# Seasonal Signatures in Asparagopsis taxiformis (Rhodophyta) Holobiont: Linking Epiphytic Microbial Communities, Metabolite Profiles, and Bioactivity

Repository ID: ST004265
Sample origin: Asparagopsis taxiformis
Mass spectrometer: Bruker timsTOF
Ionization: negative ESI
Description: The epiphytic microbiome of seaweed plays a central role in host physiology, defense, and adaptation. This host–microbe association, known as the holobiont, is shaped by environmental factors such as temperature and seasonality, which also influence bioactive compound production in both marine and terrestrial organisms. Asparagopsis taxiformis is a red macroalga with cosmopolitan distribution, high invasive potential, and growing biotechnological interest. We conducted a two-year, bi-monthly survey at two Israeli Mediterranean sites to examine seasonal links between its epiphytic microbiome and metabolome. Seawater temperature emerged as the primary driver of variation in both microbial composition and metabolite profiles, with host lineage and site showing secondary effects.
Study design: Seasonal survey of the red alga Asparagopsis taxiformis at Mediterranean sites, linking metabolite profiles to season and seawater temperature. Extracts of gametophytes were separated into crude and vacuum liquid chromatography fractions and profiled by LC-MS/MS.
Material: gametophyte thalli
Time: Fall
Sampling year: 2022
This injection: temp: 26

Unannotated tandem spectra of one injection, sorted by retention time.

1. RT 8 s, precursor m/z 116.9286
peakList = [(116.929, 1.000), (100.926, 0.471)]

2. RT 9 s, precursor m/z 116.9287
peakList = [(116.929, 1.000), (100.926, 0.433)]

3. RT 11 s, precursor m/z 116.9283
peakList = [(116.928, 1.000)]

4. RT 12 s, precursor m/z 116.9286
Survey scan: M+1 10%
peakList = [(116.928, 1.000), (100.926, 0.398)]

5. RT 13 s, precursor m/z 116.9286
peakList = [(116.929, 1.000), (100.925, 0.872)]

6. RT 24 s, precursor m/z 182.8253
peakList = [(182.825, 1.000), (100.927, 0.717)]

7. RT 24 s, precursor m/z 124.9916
peakList = [(124.992, 1.000), (106.981, 0.600)]

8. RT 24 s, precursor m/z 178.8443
peakList = [(178.844, 1.000)]

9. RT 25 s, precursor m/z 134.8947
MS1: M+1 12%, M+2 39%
peakList = [(134.895, 1.000)]

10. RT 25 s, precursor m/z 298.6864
peakList = [(217.001, 1.000)]

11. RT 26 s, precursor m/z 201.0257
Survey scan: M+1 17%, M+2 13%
peakList = [(157.035, 1.000), (158.038, 0.188), (113.045, 0.135), (201.025, 0.082), (141.004, 0.061)]

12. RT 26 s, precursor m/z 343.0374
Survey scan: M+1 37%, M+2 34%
peakList = [(201.026, 1.000), (202.028, 0.146), (157.036, 0.111), (198.883, 0.102), (178.977, 0.074), (203.024, 0.070), (200.882, 0.062), (182.823, 0.053), (184.824, 0.051), (215.910, 0.041), (158.037, 0.038), (168.889, 0.030), (180.828, 0.027), (159.035, 0.022), (240.833, 0.022), (199.886, 0.021), (176.980, 0.020)]

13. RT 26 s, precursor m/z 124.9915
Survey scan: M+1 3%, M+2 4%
peakList = [(124.992, 1.000), (106.981, 0.464)]

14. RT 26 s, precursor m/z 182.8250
peakList = [(182.825, 1.000), (124.992, 0.515)]

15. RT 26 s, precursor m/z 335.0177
peakList = [(192.958, 1.000), (182.824, 0.750), (184.823, 0.544), (189.985, 0.444), (180.827, 0.282), (275.063, 0.277), (196.883, 0.265), (190.814, 0.225), (218.789, 0.222), (174.841, 0.182), (253.095, 0.167), (206.983, 0.156), (176.836, 0.150), (152.937, 0.147), (138.873, 0.144), (130.890, 0.138), (191.982, 0.138), (238.762, 0.138), (194.963, 0.133), (161.045, 0.127), (172.840, 0.124), (228.902, 0.124)]

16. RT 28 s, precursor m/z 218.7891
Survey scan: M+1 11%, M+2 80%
peakList = [(174.841, 1.000), (218.789, 0.442), (126.905, 0.415), (136.877, 0.103), (138.023, 0.052)]

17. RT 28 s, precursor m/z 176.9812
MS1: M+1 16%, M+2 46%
peakList = [(176.835, 1.000)]

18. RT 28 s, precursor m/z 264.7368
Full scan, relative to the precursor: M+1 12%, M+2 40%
peakList = [(126.905, 1.000), (220.830, 0.540), (264.737, 0.467), (182.826, 0.053), (228.889, 0.032), (230.884, 0.028)]

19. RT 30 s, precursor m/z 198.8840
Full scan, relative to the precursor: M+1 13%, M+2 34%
peakList = [(154.893, 1.000)]

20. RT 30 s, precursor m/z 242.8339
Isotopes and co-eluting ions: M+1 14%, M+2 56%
peakList = [(138.875, 1.000), (198.845, 0.827)]

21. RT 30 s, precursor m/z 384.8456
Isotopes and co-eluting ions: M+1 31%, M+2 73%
peakList = [(242.834, 1.000), (244.831, 0.244), (240.835, 0.144), (241.837, 0.124), (327.016, 0.057), (301.028, 0.041), (126.905, 0.041), (243.835, 0.038), (222.927, 0.035), (138.877, 0.033), (220.788, 0.032), (182.824, 0.030), (198.823, 0.030), (198.843, 0.029), (201.023, 0.028), (184.824, 0.027), (220.933, 0.026), (150.037, 0.024), (210.913, 0.022), (143.036, 0.021), (160.914, 0.021), (180.826, 0.021)]

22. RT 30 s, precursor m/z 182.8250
peakList = [(182.825, 1.000), (124.993, 0.049), (138.023, 0.034)]

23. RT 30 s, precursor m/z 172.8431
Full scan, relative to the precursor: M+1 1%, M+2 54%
peakList = [(128.893, 1.000), (172.844, 0.761)]

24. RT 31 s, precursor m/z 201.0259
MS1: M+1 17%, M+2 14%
peakList = [(157.036, 1.000), (113.046, 0.184), (201.026, 0.137), (159.010, 0.135)]

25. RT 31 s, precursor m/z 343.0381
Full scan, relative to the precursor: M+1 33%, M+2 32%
peakList = [(201.026, 1.000), (200.880, 0.280), (198.883, 0.267), (157.036, 0.208), (202.029, 0.143), (180.826, 0.076), (199.884, 0.067), (240.836, 0.060), (126.904, 0.048), (156.876, 0.047), (218.828, 0.047), (184.822, 0.045), (201.883, 0.039), (242.836, 0.039), (177.980, 0.038), (203.023, 0.038), (182.827, 0.036), (160.919, 0.033), (202.988, 0.029), (189.011, 0.026)]

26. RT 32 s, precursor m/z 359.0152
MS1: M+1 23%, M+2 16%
peakList = [(217.004, 1.000), (126.905, 0.369), (201.026, 0.357), (174.992, 0.261), (216.792, 0.256), (218.790, 0.161), (218.007, 0.147), (110.901, 0.074), (173.012, 0.074), (196.886, 0.071), (202.024, 0.071), (152.939, 0.065), (214.862, 0.050)]

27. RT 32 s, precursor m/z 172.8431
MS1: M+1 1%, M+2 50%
peakList = [(128.894, 1.000), (172.845, 0.828)]

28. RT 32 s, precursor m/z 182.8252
peakList = [(182.824, 1.000), (124.992, 0.092)]

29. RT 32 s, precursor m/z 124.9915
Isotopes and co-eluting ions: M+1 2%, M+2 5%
peakList = [(124.991, 1.000), (106.981, 0.742)]

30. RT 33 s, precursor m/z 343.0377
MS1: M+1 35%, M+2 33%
peakList = [(201.026, 1.000), (157.037, 0.250), (202.026, 0.234), (198.885, 0.109), (200.880, 0.106), (203.023, 0.059), (217.770, 0.046), (182.823, 0.042), (126.905, 0.035), (199.885, 0.032), (177.981, 0.030), (184.824, 0.027), (154.873, 0.026), (202.987, 0.026), (215.772, 0.025), (178.979, 0.024)]
